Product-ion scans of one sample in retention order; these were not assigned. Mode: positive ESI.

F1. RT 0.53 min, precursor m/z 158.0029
78.998 24
97.008 55
106.992 93
125.003 100
158.003 3

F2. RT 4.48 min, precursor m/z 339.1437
119.086 30
145.101 36
147.081 31
157.101 41
159.080 33
159.117 37
161.096 30
171.117 36
173.096 50
177.091 31
185.132 32
187.112 53
189.091 29
191.107 30
201.091 37
201.128 35
203.107 31
205.122 31
215.107 64
219.101 38
229.122 76
233.117 52
243.101 35
247.133 49
257.117 75
261.113 40
275.093 30
275.129 100
285.113 32
293.140 56
303.124 80
304.122 33
321.097 35
321.136 97
322.131 51
339.148 77

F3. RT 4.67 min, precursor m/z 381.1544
109.065 29
145.101 27
157.101 35
171.117 31
173.096 31
183.117 29
199.112 31
201.091 32
211.112 39
213.127 30
215.106 37
225.127 30
227.107 27
229.122 62
239.107 28
243.102 35
243.138 45
253.123 38
255.137 28
257.117 51
271.133 53
273.149 31
275.129 33
281.118 32
285.113 30
289.144 40
299.128 83
303.124 36
317.139 100
327.123 31
335.151 53
345.134 89
346.131 33
363.144 90
364.140 54
381.158 85

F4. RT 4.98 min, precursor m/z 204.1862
90.055 10
91.059 8
92.060 11
142.159 20
143.163 9
144.166 19
204.186 100

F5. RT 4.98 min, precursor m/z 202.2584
90.055 57
142.159 100

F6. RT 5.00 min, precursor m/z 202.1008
90.055 60
142.159 100

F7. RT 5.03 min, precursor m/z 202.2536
90.055 58
142.159 100

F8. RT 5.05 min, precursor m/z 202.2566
90.055 57
142.159 100

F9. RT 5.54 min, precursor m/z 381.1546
109.065 32
119.086 40
133.101 34
145.101 35
157.101 34
159.117 38
161.096 41
171.117 40
173.096 76
185.133 37
187.112 37
189.091 37
201.127 32
211.112 37
215.107 46
217.122 32
229.123 56
243.138 51
253.123 43
257.117 50
271.133 68
285.149 46
289.144 40
299.128 67
299.165 75
317.139 100
317.176 56
327.160 53
335.150 51
345.133 70
345.171 77
346.131 32
363.144 90
363.182 45
364.144 40
364.181 40

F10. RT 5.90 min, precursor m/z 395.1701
107.086 39
109.065 35
119.086 32
133.102 34
135.081 31
145.101 36
157.101 35
161.096 32
171.117 33
187.112 32
203.107 30
215.107 34
225.128 35
229.123 42
243.138 40
253.123 32
257.154 32
267.138 38
269.154 31
271.133 60
285.149 68
289.144 34
295.133 31
299.128 33
303.159 41
313.143 86
317.138 43
331.154 100
332.155 31
341.138 43
349.165 45
359.149 94
360.148 51
377.158 92
378.160 56
395.165 68

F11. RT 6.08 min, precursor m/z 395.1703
107.086 42
109.065 39
119.086 39
135.080 37
157.101 35
161.096 39
171.116 35
173.096 35
185.133 34
187.112 33
211.113 34
215.107 35
225.128 37
229.122 41
243.138 53
257.117 35
257.153 42
267.138 34
271.133 51
285.149 61
289.143 41
299.128 38
303.159 41
313.143 64
314.146 34
317.138 40
331.154 89
332.156 34
341.138 33
349.165 58
359.149 77
359.186 38
360.151 48
377.158 100
378.159 63
395.165 68

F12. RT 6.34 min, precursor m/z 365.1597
93.070 32
107.086 39
109.065 32
119.086 49
123.080 32
133.101 43
135.080 33
145.101 43
157.101 41
159.117 42
171.117 45
173.096 32
199.112 32
203.107 36
213.128 40
217.123 31
227.107 32
231.138 36
241.123 49
255.138 56
257.154 35
259.133 40
273.149 46
283.133 54
283.169 49
287.128 36
301.144 87
301.180 63
319.155 66
319.191 33
329.138 66
329.175 70
347.149 100
347.186 84
348.151 38
365.158 76

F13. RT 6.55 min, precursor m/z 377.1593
93.071 17
95.086 18
107.086 19
109.065 19
119.086 20
133.101 20
145.101 19
157.101 22
161.096 19
171.117 23
173.096 21
183.116 18
197.132 17
211.148 17
215.107 20
225.128 21
227.143 18
229.123 23
243.138 18
267.138 26
269.154 20
271.134 24
271.164 18
285.149 28
295.133 17
295.169 23
313.144 43
313.180 31
317.139 19
331.154 42
331.191 20
341.138 29
341.175 34
359.149 42
359.187 43
377.158 100

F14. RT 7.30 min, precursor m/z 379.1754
81.071 46
95.086 39
107.086 47
109.065 45
119.086 48
123.081 43
133.101 34
135.080 34
145.102 48
157.101 41
159.117 40
161.096 34
171.117 48
173.096 44
173.133 34
175.112 34
185.132 37
187.112 35
213.127 38
227.143 39
241.121 41
255.138 47
269.154 46
287.164 40
297.149 57
301.143 39
315.159 86
315.195 39
316.161 37
333.170 59
343.153 63
343.191 33
344.157 52
361.164 100
361.202 51
362.164 64

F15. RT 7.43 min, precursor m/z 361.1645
81.071 15
105.070 16
107.086 13
109.065 13
119.086 21
133.101 15
135.081 12
143.086 12
145.102 16
157.101 14
159.081 12
159.117 12
161.096 13
171.117 15
173.096 13
185.132 12
187.112 12
195.117 13
197.133 12
199.113 12
209.133 15
223.148 12
251.142 16
255.137 17
269.154 28
279.138 14
283.133 15
297.149 34
297.185 17
301.145 13
315.159 30
325.144 20
325.181 16
343.154 42
343.191 31
361.163 100

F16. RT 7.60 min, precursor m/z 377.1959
81.070 22
86.097 24
95.086 25
107.086 30
109.065 29
119.086 29
121.102 25
133.101 29
135.081 23
143.085 22
145.101 34
157.101 28
159.117 24
161.096 24
171.117 28
173.096 26
175.112 23
187.112 27
199.112 24
229.122 24
243.138 23
257.153 24
271.169 34
285.149 26
295.170 30
299.165 25
313.144 25
313.180 53
317.175 24
331.154 25
331.191 43
341.175 52
359.148 31
359.186 69
360.188 31
377.197 100

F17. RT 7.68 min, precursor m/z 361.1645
93.071 18
95.050 15
105.070 16
107.086 16
109.065 16
119.086 19
123.081 14
133.101 15
135.080 15
145.101 17
157.101 16
159.117 14
169.101 14
171.117 18
173.097 16
183.117 17
185.133 16
197.133 16
209.133 17
213.127 14
227.143 14
241.122 14
255.138 23
269.154 22
283.133 17
297.149 28
297.185 19
301.144 14
301.180 15
315.159 33
315.195 16
325.145 20
325.181 16
343.153 43
343.191 41
361.163 100

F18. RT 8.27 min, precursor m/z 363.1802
81.071 29
93.070 28
95.050 27
105.070 24
107.086 38
109.065 31
119.086 23
121.101 24
123.081 27
131.086 22
133.101 31
145.101 26
149.096 24
157.102 28
159.117 24
171.117 27
173.096 27
183.117 25
185.132 23
197.133 25
211.149 22
257.154 34
271.170 40
281.154 31
285.149 35
299.165 56
299.200 22
303.159 26
303.898 39
317.175 45
327.159 54
327.196 22
345.169 64
345.207 37
346.174 25
363.179 100

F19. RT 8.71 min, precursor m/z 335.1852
81.071 13
93.070 15
105.070 17
107.086 23
109.101 15
119.086 21
121.102 16
123.081 16
131.086 13
133.101 19
145.101 19
149.096 12
157.101 19
159.117 22
161.096 15
171.117 18
173.133 13
175.112 12
187.112 13
197.133 15
201.127 13
215.143 22
229.159 20
233.116 17
243.138 13
257.154 19
267.174 13
271.170 35
275.165 14
289.180 21
299.165 24
299.201 28
303.159 22
317.175 40
317.212 29
335.184 100

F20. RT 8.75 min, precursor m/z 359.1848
81.071 18
91.055 11
93.071 15
95.086 12
105.070 15
107.086 16
109.065 13
109.102 12
119.086 15
121.101 13
131.086 10
133.101 14
135.080 18
145.101 15
149.096 14
157.102 16
159.080 12
159.117 15
161.096 14
169.102 10
171.117 12
173.097 13
185.096 11
197.133 11
199.112 10
211.149 11
213.127 11
239.144 9
253.159 10
285.150 15
295.170 15
299.165 11
313.180 18
341.175 31
341.212 18
359.184 100

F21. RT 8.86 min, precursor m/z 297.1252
81.071 25
83.050 16
93.070 16
95.086 26
105.071 15
107.086 25
109.101 16
119.085 21
121.102 15
123.081 11
125.096 16
131.086 13
133.101 12
135.117 13
145.065 13
145.101 15
147.117 11
149.096 15
159.081 17
159.117 17
173.097 13
173.132 23
177.091 11
181.042 19
183.117 12
187.076 22
197.132 15
201.127 17
209.132 13
225.127 11
237.104 14
241.062 20
251.143 12
261.149 17
279.138 14
297.122 100

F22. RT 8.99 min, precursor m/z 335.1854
81.071 33
93.070 36
95.050 26
95.086 39
105.070 34
107.086 57
109.102 49
119.086 41
121.101 38
123.081 32
123.117 26
131.086 27
133.101 35
143.086 30
145.102 30
147.117 28
149.096 27
157.101 35
159.081 27
159.117 30
171.117 33
173.132 28
187.112 29
197.133 34
211.149 27
215.143 29
257.154 38
271.170 61
275.165 32
289.180 59
299.164 47
299.200 31
317.175 79
317.212 39
318.178 36
335.184 100

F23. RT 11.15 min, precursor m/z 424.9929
81.070 9
83.086 5
93.070 6
95.086 12
109.102 11
119.086 5
123.117 9
131.085 6
137.096 6
147.081 5
185.131 5
199.149 5
219.174 11
344.081 5
407.296 6
424.993 100

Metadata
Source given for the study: environmental samples
Mass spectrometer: Q Exactive
Preparation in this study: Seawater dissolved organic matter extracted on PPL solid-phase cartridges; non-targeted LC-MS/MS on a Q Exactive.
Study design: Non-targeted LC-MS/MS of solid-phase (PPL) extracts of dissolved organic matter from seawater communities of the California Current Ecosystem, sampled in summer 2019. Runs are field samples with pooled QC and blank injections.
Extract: PPL solid-phase extraction
Material: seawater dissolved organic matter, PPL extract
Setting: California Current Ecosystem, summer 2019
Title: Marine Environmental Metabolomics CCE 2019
